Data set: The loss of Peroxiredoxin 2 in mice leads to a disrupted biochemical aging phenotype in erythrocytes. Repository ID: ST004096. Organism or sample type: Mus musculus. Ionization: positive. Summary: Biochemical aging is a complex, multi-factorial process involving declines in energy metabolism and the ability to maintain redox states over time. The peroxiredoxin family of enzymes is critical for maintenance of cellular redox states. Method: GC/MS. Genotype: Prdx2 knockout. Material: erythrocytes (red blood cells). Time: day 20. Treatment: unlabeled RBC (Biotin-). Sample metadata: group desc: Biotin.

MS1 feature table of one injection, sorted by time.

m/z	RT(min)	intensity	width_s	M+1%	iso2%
249.2	3.03	7.8e4	1	-	-
253.1	3.03	2.8e5	2	-	-
223.8	3.04	7.9e4	2	-	-
216.4	3.05	3.0e5	1	-	-
203.3	3.05	2.3e5	1	-	-
202.7	3.05	9.8e4	2	-	-
209.1	3.05	9.7e4	3	-	-
215.6	3.05	9.2e4	1	-	-
184.4	3.06	1.2e5	1	-	-
127.6	3.07	6.2e4	2	-	-
169.9	3.08	1.0e5	2	-	-
68.3	3.08	7.9e4	2	-	-
281.1	3.09	2.3e5	11	-	-
93.5	3.09	8.2e4	2	-	-
177.1	3.10	8.2e4	2	-	-
166.1	3.11	2.5e5	1	16	-
122.1	3.11	8.2e4	2	-	-
159.2	3.11	1.5e5	2	-	-
175.8	3.11	1.2e5	2	-	-
142.0	3.11	7.5e4	2	-	-
206.0	3.12	8.7e4	1	-	-
98.8	3.13	1.0e5	2	-	-
185.9	3.13	1.3e5	2	-	-
206.7	3.13	2.6e5	1	-	-
152.2	3.14	2.1e5	1	-	-
121.1	3.14	6.4e4	2	-	-
99.0	3.16	6.9e4	1	-	-
283.1	3.16	6.7e4	4	-	-
119.5	3.16	1.1e5	3	-	-
68.6	3.17	1.4e5	1	-	-
98.1	3.17	9.7e4	5	-	-
280.6	3.17	7.5e4	4	-	-
137.0	3.18	2.7e5	1	15	-
145.2	3.18	2.5e5	1	-	-
51.0	3.18	2.0e5	1	-	-
139.0	3.18	1.8e5	1	19	17
79.2	3.18	1.4e5	2	-	-
184.2	3.18	7.8e4	1	-	-
144.1	3.18	6.7e4	2	-	-
253.1	3.18	6.6e4	2	-	-
52.1	3.18	2.4e5	2	-	-
117.1	3.18	2.3e5	1	-	-
151.0	3.18	2.2e5	1	-	-
115.1	3.18	2.0e5	2	-	-
65.1	3.18	1.9e5	1	-	-
67.0	3.18	1.6e5	1	-	-
87.1	3.18	1.6e5	1	-	-
95.0	3.18	1.4e5	2	-	-
85.1	3.18	1.2e5	1	-	-
107.0	3.18	1.0e5	2	-	-
92.1	3.18	9.6e4	1	-	-
62.1	3.18	7.9e4	2	-	-
94.0	3.18	7.3e4	1	-	-
96.1	3.19	9.8e4	2	-	-
81.0	3.19	7.7e4	2	-	-
88.0	3.19	2.2e5	1	-	-
60.1	3.19	1.6e5	2	-	-
68.0	3.19	6.3e4	2	-	-
206.1	3.22	9.7e4	4	-	-
83.9	3.23	8.0e4	2	-	-
221.2	3.23	6.8e4	2	23	-
131.9	3.24	6.4e4	1	-	-
175.2	3.25	7.2e4	1	-	-
145.6	3.25	6.6e4	3	-	-
97.1	3.27	1.8e5	1	-	-
103.1	3.27	8.0e4	6	-	-
119.2	3.27	1.2e5	3	-	-
131.9	3.27	7.9e4	2	-	-
175.1	3.28	3.0e5	1	-	-
101.0	3.28	1.1e5	1	-	-
176.2	3.28	9.4e4	2	-	-
177.1	3.28	7.5e4	1	-	-
117.1	3.28	1.7e5	2	-	-
61.1	3.28	1.1e5	3	-	-
132.5	3.28	1.1e5	2	-	-
169.7	3.28	7.2e4	1	-	-
95.0	3.29	2.0e5	1	-	-
93.1	3.29	1.3e5	1	-	-
116.4	3.29	8.8e4	2	-	-
153.1	3.29	8.6e4	1	-	-
123.1	3.29	6.2e4	1	-	-
158.2	3.29	1.2e5	1	-	-
68.1	3.29	7.8e4	2	-	-
83.3	3.29	7.1e4	1	-	-
115.1	3.30	1.2e5	2	-	-
187.3	3.30	1.2e5	2	-	-
143.1	3.30	7.9e4	3	-	-
128.3	3.30	7.3e4	1	-	-
114.1	3.30	6.3e4	1	-	-
145.1	3.30	9.2e4	2	-	-
54.1	3.30	9.0e4	1	-	-
203.5	3.30	7.3e4	2	-	-
204.2	3.31	2.8e5	2	-	-
114.4	3.31	6.6e4	3	-	-
208.1	3.31	1.8e5	2	-	-
88.0	3.31	1.4e5	2	-	-
146.3	3.31	1.3e5	4	-	-
205.2	3.31	1.1e5	1	-	-
196.3	3.31	9.3e4	1	-	-
116.0	3.31	8.1e4	2	-	-
